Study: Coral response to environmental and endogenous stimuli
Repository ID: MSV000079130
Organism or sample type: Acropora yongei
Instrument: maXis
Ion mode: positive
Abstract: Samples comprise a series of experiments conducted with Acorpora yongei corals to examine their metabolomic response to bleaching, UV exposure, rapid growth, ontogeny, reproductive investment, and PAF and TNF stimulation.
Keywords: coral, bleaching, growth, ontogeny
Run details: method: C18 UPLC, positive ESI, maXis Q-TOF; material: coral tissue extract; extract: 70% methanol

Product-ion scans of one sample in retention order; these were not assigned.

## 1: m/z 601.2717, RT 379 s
205.0415 786
223.9862 868
270.9936 802
279.1456 721
288.9866 983
313.2808 671
321.2067 901
335.9058 999
343.0156 901
345.0125 704
358.1435 704
388.8566 704
390.9236 671
431.0148 868
438.8383 639
441.7740 639
446.7658 934
467.5296 950
475.7414 655
489.2271 868
539.0635 770
599.3044 671

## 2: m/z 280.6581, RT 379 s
95.0858 183
104.1105 999
112.9874 219
118.9251 195
119.9626 171
131.0018 171
136.9346 272
139.0298 189
152.9608 183
154.9448 183
158.0457 213
159.1159 163
184.0750 266
192.9600 171
198.9688 160
200.9483 213
207.9988 236
209.8945 230
230.1428 165
236.9810 204
238.9878 163
255.1299 171

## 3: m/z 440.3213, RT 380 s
98.0959 97
98.9888 101
119.0879 114
124.0157 99
155.0162 243
217.1001 121
233.1445 138
247.0258 106
256.9770 95
261.8588 106
266.2836 999
267.2826 202
268.2872 106
284.2918 256
285.2913 101
286.2980 93
298.9396 108
356.8716 99
365.2630 106
365.9860 105
384.0367 118
420.2780 103

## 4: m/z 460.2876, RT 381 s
104.1042 74
120.9667 226
145.9983 118
163.0737 58
176.9920 999
182.9361 59
195.0055 160
216.8974 59
264.9655 77
266.2843 61
284.8196 73
337.2664 192
338.2656 100
342.3518 64
355.8416 61
356.4275 68
361.7714 69
389.1620 67
399.2238 106
417.2348 823
418.2411 224
433.2007 86

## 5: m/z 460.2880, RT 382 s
120.9669 266
146.0011 140
164.0016 92
176.9928 815
189.0097 78
192.9568 149
195.0060 112
210.9707 81
238.1264 83
266.2724 78
337.2797 94
338.2803 122
343.9145 98
354.0527 86
355.0157 125
399.2309 148
400.2264 107
401.8621 97
417.2342 999
418.2411 157
435.1942 110
451.2285 113

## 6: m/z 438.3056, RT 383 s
97.0989 96
98.9867 93
142.0221 80
155.0124 213
204.9984 79
242.9540 103
264.2728 71
266.1558 78
266.2840 999
267.2909 478
268.2938 82
282.9084 75
284.2952 419
285.3057 78
316.8942 71
340.0982 79
345.2448 71
346.0292 73
352.9306 83
365.2658 73
383.0382 107
401.8347 76

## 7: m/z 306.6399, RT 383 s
92.0614 131
105.0686 253
107.0951 176
118.9205 170
121.1015 172
136.9313 999
145.0969 153
154.9407 300
163.1525 141
168.9429 141
184.0751 232
191.1033 137
192.9588 404
193.0616 139
202.0712 156
210.9676 605
223.9203 158
228.9759 209
235.1710 133
246.9815 232
279.1256 147
285.9975 193

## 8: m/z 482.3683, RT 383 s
104.1077 999
104.1347 90
105.1102 108
105.9233 67
125.0009 179
166.0624 154
166.0889 76
167.9845 106
184.0732 769
238.2096 73
240.1085 67
271.1302 73
308.8751 82
356.8372 89
364.8896 73
367.2314 63
384.8672 83
400.7901 64
405.2769 73
421.2161 71
464.3670 68
480.3366 70

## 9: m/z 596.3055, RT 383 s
95.0917 37
107.0858 39
110.0210 105
120.9667 181
131.0858 37
134.9996 40
146.9807 101
176.9948 40
184.0735 52
207.9974 999
226.0128 43
264.9591 44
289.1688 39
389.3038 235
390.3086 145
411.2826 88
416.8408 44
491.2571 62
507.2112 38
509.2634 137
535.2750 62
536.2949 37

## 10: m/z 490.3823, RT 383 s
104.1079 999
105.1119 81
109.1032 97
132.1015 486
133.1078 97
147.9951 107
183.0627 71
212.9209 78
240.9222 84
240.9481 92
256.9063 88
278.8924 83
307.1253 86
335.0976 107
344.0699 99
349.3654 94
365.1406 71
366.1491 94
369.1331 75
387.1115 94
401.1847 105
437.4211 96

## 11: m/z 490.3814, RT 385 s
104.1092 999
132.0989 331
134.9999 159
161.9578 140
213.0580 140
215.1401 172
232.9381 200
276.8860 140
284.1826 146
286.8695 169
319.0989 181
325.0815 207
339.1823 150
354.8784 172
365.1302 150
386.8346 156
387.1400 162
392.8308 146
400.8988 194
419.1808 232
420.1968 143
420.8539 184

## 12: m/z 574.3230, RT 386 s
93.0726 39
93.0918 33
121.1078 35
124.9985 66
129.0639 44
133.1049 76
145.1069 42
146.9901 47
151.1132 39
173.0328 43
173.1389 38
184.0748 999
185.0746 133
201.1590 58
313.2636 38
389.3071 257
390.3166 107
414.1039 40
436.8459 41
459.8378 35
513.1470 36
519.9544 58
